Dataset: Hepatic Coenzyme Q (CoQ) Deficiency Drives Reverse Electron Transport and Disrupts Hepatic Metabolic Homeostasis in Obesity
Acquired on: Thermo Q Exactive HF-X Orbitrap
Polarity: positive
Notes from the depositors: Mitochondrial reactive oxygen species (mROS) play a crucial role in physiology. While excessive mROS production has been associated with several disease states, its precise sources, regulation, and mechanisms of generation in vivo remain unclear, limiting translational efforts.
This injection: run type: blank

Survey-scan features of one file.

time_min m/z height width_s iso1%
6.83 184.920 1.5e4 125 -
6.83 182.165 1.3e4 50 -
6.83 241.059 1.2e4 16 -
6.83 116.071 1.2e4 50 -
6.83 303.087 1.2e4 10 -
6.83 244.191 1.1e4 41 -
6.83 183.150 1.1e4 11 -
6.85 486.865 2.8e4 33 -
6.85 243.134 2.0e4 51 -
6.85 464.883 1.7e4 40 -
6.85 295.098 1.5e4 48 -
6.85 223.116 1.4e4 46 -
6.85 209.102 1.2e4 21 -
6.88 402.883 3.9e4 100 -
6.88 380.875 2.7e4 97 -
6.88 276.196 1.8e4 55 -
6.88 145.097 1.8e4 37 -
6.88 429.240 1.4e4 26 -
6.88 138.092 1.3e4 69 -
6.88 170.118 1.3e4 12 -
6.88 328.121 1.1e4 19 -
6.88 190.108 1.1e4 17 -
6.88 222.079 1.0e4 15 -
6.88 474.911 9.7e3 19 -
6.88 266.106 9.3e3 11 -
6.90 296.918 3.3e4 117 -
6.90 126.092 1.2e4 92 -
6.90 284.207 1.2e4 13 -
6.90 152.127 1.2e4 77 -
6.90 121.085 1.1e4 37 -
6.90 332.952 1.1e4 14 -
6.90 193.106 8.6e3 12 -
6.92 322.848 3.7e4 75 -
6.92 229.155 1.6e4 8 -
6.92 131.118 1.4e4 63 -
6.92 211.094 1.3e4 22 -
6.92 90.056 1.3e4 49 -
6.92 251.056 1.2e4 22 -
6.92 422.885 1.1e4 35 -
6.92 201.074 9.5e3 19 -
6.92 196.155 8.1e3 15 -
6.95 72.082 1.5e4 40 -
6.95 275.945 1.4e4 60 -
6.95 171.993 1.3e4 70 -
6.95 70.066 1.1e4 52 -
6.95 416.374 8.7e3 10 -
6.95 346.132 8.3e3 8 -
6.95 344.153 8.1e3 14 -
6.97 356.913 1.2e4 26 -
6.97 294.228 1.1e4 8 -
6.97 115.123 8.6e3 24 -
6.97 193.144 8.5e3 18 -
6.97 185.959 8.5e3 11 -
6.99 394.301 2.0e4 80 -
6.99 114.114 1.2e4 30 -
6.99 334.137 1.2e4 16 -
6.99 136.950 1.1e4 10 -
6.99 177.981 1.0e4 15 -
6.99 236.910 9.8e3 23 -
7.01 164.991 2.2e4 51 -
7.01 187.004 1.4e4 47 -
7.01 210.957 1.4e4 35 -
7.01 194.103 1.3e4 36 -
7.01 200.201 1.2e4 16 -
7.01 87.092 7.8e3 12 -
7.04 290.884 1.5e4 104 -
7.04 170.097 1.4e4 77 -
7.04 239.081 1.3e4 72 -
7.04 228.196 1.3e4 33 -
7.04 208.939 1.2e4 21 -
7.04 172.146 1.1e4 18 -
7.06 227.035 3.1e4 110 -
7.06 278.938 2.3e4 80 -
7.06 133.076 1.5e4 67 -
7.06 266.173 1.3e4 50 -
7.06 114.069 1.2e4 29 -
7.06 130.958 9.1e3 11 -
7.06 75.056 8.8e3 12 -
7.06 292.960 7.8e3 11 -
7.08 255.075 3.0e4 67 -
7.08 214.896 1.8e4 129 -
7.08 72.045 1.5e4 31 -
7.08 257.073 1.2e4 17 -
7.08 125.071 1.2e4 23 -
7.08 167.155 1.1e4 25 -
7.08 225.196 1.1e4 29 -
7.08 199.170 9.5e3 35 -
7.08 211.097 9.0e3 13 -
7.10 345.002 2.1e4 62 -
7.10 101.108 1.2e4 10 -
7.10 218.896 1.0e4 19 -
7.10 109.102 1.0e4 15 -
7.10 84.045 9.2e3 28 -
7.13 390.260 1.2e4 27 -
7.13 195.018 7.8e3 8 -
7.15 185.081 1.2e4 30 -
7.15 72.082 1.2e4 20 -
7.15 394.887 1.1e4 13 -
7.17 140.107 1.7e4 129 -
7.17 256.965 1.2e4 41 -
7.17 252.940 9.1e3 16 -
7.17 183.033 8.2e3 6 -
7.20 388.342 1.7e4 100 -
7.20 243.183 1.2e4 11 -
7.20 101.060 1.0e4 36 -
7.20 152.107 8.8e3 13 -
7.22 226.108 1.3e4 7 -
7.22 258.180 1.2e4 43 -
7.24 75.101 1.4e4 62 -
7.24 183.150 1.1e4 29 -
7.24 278.106 1.0e4 13 -
7.24 127.076 9.6e3 38 -
7.24 210.074 7.9e3 10 -
7.26 180.063 1.5e4 52 -
7.26 115.088 1.0e4 15 -
7.29 317.115 8.8e3 8 -
7.33 226.180 1.2e4 58 -
7.33 186.186 1.2e4 26 -
7.33 236.212 1.0e4 15 -
7.33 198.186 9.3e3 17 -
7.33 172.146 9.0e3 17 -
7.33 241.059 8.6e3 21 -
7.36 101.116 2.4e4 116 -
7.36 227.176 1.7e4 396 -
7.36 109.102 1.1e4 6 -
7.36 111.056 8.2e3 18 -
7.38 206.118 2.1e4 158 -
7.38 193.144 1.3e4 25 -
7.38 159.008 1.2e4 52 -
7.38 344.153 1.0e4 17 -
7.40 156.139 1.6e4 125 -
7.40 328.989 1.0e4 29 -
7.43 245.063 2.4e4 6 -
7.43 147.077 1.6e4 11 -
7.43 522.833 1.2e4 42 -
7.43 131.163 8.8e3 10 -
7.45 302.206 2.7e4 11 -
7.45 144.951 2.0e4 32 -
7.45 130.050 1.9e4 8 -
7.45 429.241 1.2e4 25 -
7.45 114.069 1.1e4 41 -
7.45 275.258 9.5e3 15 -
7.45 155.154 8.8e3 18 -
7.45 293.209 8.6e3 15 -
7.45 101.108 8.1e3 17 -
7.48 123.092 4.0e4 758 -
7.48 160.133 2.5e4 8 -
7.48 170.118 1.6e4 28 -
7.48 255.981 1.3e4 31 -
7.48 298.111 1.2e4 25 -
7.48 277.201 1.2e4 22 -
7.48 158.097 1.1e4 34 -
7.48 97.065 1.0e4 20 -
7.50 106.958 1.3e4 14 -
7.52 130.106 1.3e4 22 -
7.52 114.114 1.2e4 78 -
7.52 356.914 1.1e4 22 -
7.52 182.191 1.0e4 10 -
7.55 148.096 1.3e4 46 -
7.55 315.087 1.2e4 42 -
7.55 198.160 1.1e4 52 -
7.55 225.197 8.3e3 14 -
7.57 277.072 1.1e4 35 -
7.57 450.949 1.0e4 10 -
7.59 207.150 1.5e4 119 -
7.59 154.947 1.5e4 93 -
7.59 288.290 1.3e4 103 -
7.62 359.372 1.5e4 118 -
7.62 92.038 1.0e4 35 -
7.64 145.015 1.6e4 26 -
7.64 219.186 1.4e4 121 -
7.64 295.098 1.4e4 36 -
7.64 221.163 1.2e4 11 -
7.64 111.056 1.1e4 15 -
7.66 193.144 1.6e4 43 -
7.66 196.155 1.2e4 8 -
7.66 314.142 9.6e3 20 -
7.66 217.163 7.9e3 15 -
7.68 336.129 1.9e4 84 -
7.68 372.231 1.0e4 33 -
7.68 186.058 9.5e3 18 -
7.71 418.848 2.1e4 82 -
7.71 243.183 1.5e4 20 -
7.71 72.045 1.1e4 30 -
7.71 108.081 1.0e4 23 -
7.71 195.018 9.6e3 33 -
7.71 209.102 9.6e3 8 -
7.71 193.106 7.4e3 8 -
7.73 424.865 2.0e4 97 -
7.73 480.848 1.4e4 59 -
7.73 251.047 1.1e4 13 -
7.73 87.092 7.3e3 17 -
7.75 352.876 2.0e4 193 -
7.75 195.074 1.7e4 44 -
7.75 210.957 1.3e4 16 -
7.75 116.071 8.4e3 16 -
7.77 229.236 1.6e4 60 -
7.77 244.191 1.1e4 47 -
7.79 223.097 1.3e4 82 -
7.79 266.173 1.2e4 34 -
